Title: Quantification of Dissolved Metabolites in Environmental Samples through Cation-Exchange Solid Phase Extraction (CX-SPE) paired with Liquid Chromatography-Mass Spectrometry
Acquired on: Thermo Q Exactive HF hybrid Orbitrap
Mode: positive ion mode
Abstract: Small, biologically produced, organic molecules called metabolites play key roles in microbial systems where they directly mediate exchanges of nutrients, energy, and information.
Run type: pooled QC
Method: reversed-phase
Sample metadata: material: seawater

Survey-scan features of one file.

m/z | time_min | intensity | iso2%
91.510 | 0.90 | 2.3e5 | -
201.034 | 0.90 | 2.3e5 | -
114.085 | 0.90 | 2.2e5 | -
127.087 | 0.90 | 2.0e5 | -
215.996 | 0.90 | 2.0e5 | -
189.024 | 0.90 | 1.9e5 | -
245.051 | 0.90 | 1.7e5 | -
187.108 | 0.90 | 1.7e5 | -
199.108 | 0.90 | 1.7e5 | -
142.123 | 0.90 | 1.7e5 | -
274.038 | 0.90 | 1.5e5 | -
227.103 | 0.90 | 1.5e5 | -
132.537 | 0.90 | 1.5e5 | -
185.092 | 0.90 | 1.3e5 | -
210.076 | 0.90 | 1.3e5 | -
164.071 | 0.90 | 1.0e5 | -
249.055 | 0.91 | 6.0e5 | -
186.034 | 0.91 | 5.2e5 | -
138.091 | 0.91 | 4.3e5 | -
231.045 | 0.91 | 4.1e5 | -
216.033 | 0.91 | 4.1e5 | -
158.081 | 0.91 | 3.7e5 | -
126.055 | 0.91 | 3.4e5 | -
258.109 | 0.91 | 3.3e5 | -
101.108 | 0.91 | 2.8e5 | -
156.102 | 0.91 | 2.7e5 | -
222.486 | 0.91 | 2.5e5 | -
211.108 | 0.91 | 2.5e5 | -
97.042 | 0.91 | 2.4e5 | -
176.092 | 0.91 | 2.3e5 | -
104.071 | 0.91 | 2.2e5 | -
196.097 | 0.91 | 2.2e5 | -
173.100 | 0.91 | 2.1e5 | -
229.119 | 0.91 | 1.8e5 | -
144.066 | 0.91 | 1.6e5 | -
213.124 | 0.91 | 1.5e5 | -
198.113 | 0.91 | 1.4e5 | -
143.002 | 0.91 | 1.1e5 | -
176.128 | 0.91 | 9.5e4 | -
109.065 | 0.91 | 9.4e4 | -
161.012 | 0.91 | 9.1e4 | -
123.531 | 0.91 | 9.0e4 | -
385.038 | 0.91 | 4.7e5 | -
181.109 | 0.91 | 3.8e5 | -
464.048 | 0.91 | 3.6e5 | -
112.051 | 0.91 | 3.6e5 | -
113.031 | 0.91 | 3.6e5 | -
285.070 | 0.91 | 3.5e5 | -
387.044 | 0.91 | 3.4e5 | -
369.033 | 0.91 | 3.3e5 | -
432.054 | 0.91 | 3.1e5 | -
263.034 | 0.91 | 3.1e5 | -
172.097 | 0.91 | 2.6e5 | -
208.097 | 0.91 | 2.6e5 | -
446.043 | 0.91 | 2.4e5 | -
353.096 | 0.91 | 2.2e5 | -
165.066 | 0.91 | 2.2e5 | -
360.006 | 0.91 | 2.1e5 | -
269.055 | 0.91 | 1.9e5 | -
219.044 | 0.91 | 1.9e5 | -
186.076 | 0.91 | 1.8e5 | -
165.034 | 0.91 | 1.7e5 | -
184.028 | 0.91 | 1.7e5 | -
112.076 | 0.91 | 1.7e5 | -
200.128 | 0.91 | 1.7e5 | -
137.071 | 0.91 | 1.5e5 | -
448.050 | 0.91 | 1.5e5 | -
152.536 | 0.91 | 1.4e5 | -
225.087 | 0.91 | 1.1e5 | -
140.107 | 0.91 | 1.0e5 | -
403.043 | 0.92 | 6.3e5 | -
259.013 | 0.92 | 6.2e5 | -
137.059 | 0.92 | 6.1e5 | -
337.989 | 0.92 | 6.0e5 | -
104.043 | 0.92 | 5.0e5 | -
265.054 | 0.92 | 4.4e5 | -
105.049 | 0.92 | 4.0e5 | -
283.058 | 0.92 | 4.0e5 | -
142.086 | 0.92 | 3.4e5 | -
261.028 | 0.92 | 3.3e5 | -
482.001 | 0.92 | 3.3e5 | -
691.103 | 0.92 | 3.2e5 | -
346.557 | 0.92 | 3.2e5 | -
480.043 | 0.92 | 3.0e5 | -
99.018 | 0.92 | 2.4e5 | -
140.071 | 0.92 | 2.3e5 | -
245.981 | 0.92 | 2.3e5 | -
281.045 | 0.92 | 2.2e5 | -
175.018 | 0.92 | 2.1e5 | -
287.079 | 0.92 | 1.9e5 | -
218.005 | 0.92 | 1.9e5 | -
125.060 | 0.92 | 1.8e5 | -
98.024 | 0.92 | 1.8e5 | -
103.036 | 0.92 | 1.6e5 | -
305.090 | 0.92 | 1.6e5 | -
238.107 | 0.92 | 1.5e5 | -
124.539 | 0.92 | 1.5e5 | -
229.155 | 0.92 | 1.4e5 | -
216.123 | 0.92 | 1.4e5 | -
260.107 | 0.92 | 1.3e5 | -
194.081 | 0.92 | 1.2e5 | -
213.980 | 0.92 | 1.2e5 | -
466.054 | 0.92 | 1.2e5 | -
252.123 | 0.92 | 1.0e5 | -
228.123 | 0.92 | 9.8e4 | -
214.144 | 0.92 | 9.5e4 | -
101.024 | 0.92 | 5.7e5 | -
399.017 | 0.92 | 4.8e5 | -
363.044 | 0.92 | 3.2e5 | -
128.030 | 0.92 | 3.1e5 | -
236.149 | 0.92 | 2.8e5 | -
283.054 | 0.92 | 2.1e5 | -
340.028 | 0.92 | 2.1e5 | -
127.527 | 0.92 | 1.9e5 | -
301.065 | 0.92 | 1.8e5 | -
366.038 | 0.92 | 1.8e5 | -
139.538 | 0.92 | 1.8e5 | -
190.107 | 0.92 | 1.7e5 | -
299.001 | 0.92 | 1.5e5 | -
183.038 | 0.92 | 1.5e5 | -
218.047 | 0.92 | 1.4e5 | -
197.027 | 0.92 | 1.4e5 | -
233.150 | 0.92 | 1.4e5 | -
189.007 | 0.92 | 1.2e5 | -
349.144 | 0.92 | 1.2e5 | -
259.031 | 0.92 | 1.2e5 | -
122.033 | 0.93 | 4.8e5 | -
207.008 | 0.93 | 4.3e5 | -
97.077 | 0.93 | 3.6e5 | -
179.017 | 0.93 | 3.5e5 | -
174.991 | 0.93 | 3.2e5 | -
211.033 | 0.93 | 3.2e5 | -
275.008 | 0.93 | 3.0e5 | -
131.039 | 0.93 | 2.7e5 | -
313.007 | 0.93 | 2.6e5 | -
252.060 | 0.93 | 2.4e5 | -
220.043 | 0.93 | 2.2e5 | -
133.541 | 0.93 | 2.2e5 | -
112.040 | 0.93 | 2.0e5 | -
234.049 | 0.93 | 1.8e5 | -
108.513 | 0.93 | 1.8e5 | -
129.026 | 0.93 | 1.8e5 | -
154.086 | 0.93 | 1.8e5 | -
179.013 | 0.93 | 1.8e5 | -
131.529 | 0.93 | 1.7e5 | -
110.526 | 0.93 | 1.7e5 | -
243.059 | 0.93 | 1.6e5 | -
119.531 | 0.93 | 1.5e5 | -
248.035 | 0.93 | 1.5e5 | -
193.002 | 0.93 | 1.4e5 | -
153.055 | 0.93 | 1.4e5 | -
185.034 | 0.93 | 1.3e5 | -
123.081 | 0.93 | 1.2e5 | -
154.049 | 0.93 | 1.2e5 | -
142.547 | 0.93 | 1.2e5 | -
161.006 | 0.93 | 1.1e5 | -
331.018 | 0.93 | 9.9e4 | -
118.123 | 0.93 | 4.2e5 | -
97.040 | 0.93 | 4.2e5 | -
235.049 | 0.93 | 3.7e5 | -
245.077 | 0.93 | 3.1e5 | -
133.086 | 0.93 | 2.7e5 | -
150.076 | 0.93 | 2.0e5 | -
230.024 | 0.93 | 1.8e5 | -
104.031 | 0.93 | 1.3e5 | -
210.134 | 0.93 | 1.2e5 | -
150.091 | 0.93 | 1.1e5 | -
354.034 | 0.93 | 9.4e4 | -
107.071 | 0.93 | 9.0e4 | -
99.045 | 0.94 | 5.3e5 | -
172.058 | 0.94 | 3.5e5 | -
187.058 | 0.94 | 2.8e5 | -
212.053 | 0.94 | 2.3e5 | -
240.162 | 0.94 | 1.7e5 | -
239.034 | 0.94 | 1.7e5 | -
172.061 | 0.94 | 1.6e5 | -
183.042 | 0.94 | 1.5e5 | -
165.076 | 0.94 | 1.4e5 | -
182.102 | 0.94 | 1.4e5 | -
115.539 | 0.94 | 1.3e5 | -
244.013 | 0.94 | 8.4e4 | -
128.071 | 0.94 | 4.4e5 | -
145.097 | 0.94 | 3.8e5 | -
111.044 | 0.94 | 2.9e5 | -
244.064 | 0.94 | 1.5e5 | -
210.113 | 0.94 | 1.2e5 | -
131.011 | 0.94 | 1.0e5 | -
146.081 | 0.94 | 1.0e5 | -
171.534 | 0.94 | 9.0e4 | -
447.347 | 0.94 | 7.8e4 | -
111.056 | 0.95 | 5.2e5 | -
184.097 | 0.95 | 1.2e5 | -
110.009 | 0.95 | 1.2e5 | -
233.100 | 0.95 | 1.1e5 | -
331.107 | 0.95 | 1.1e5 | -
256.176 | 0.95 | 9.9e4 | -
138.091 | 0.95 | 3.6e5 | -
255.011 | 0.95 | 2.4e5 | -
141.091 | 0.95 | 1.6e5 | -
199.094 | 0.95 | 1.0e5 | -
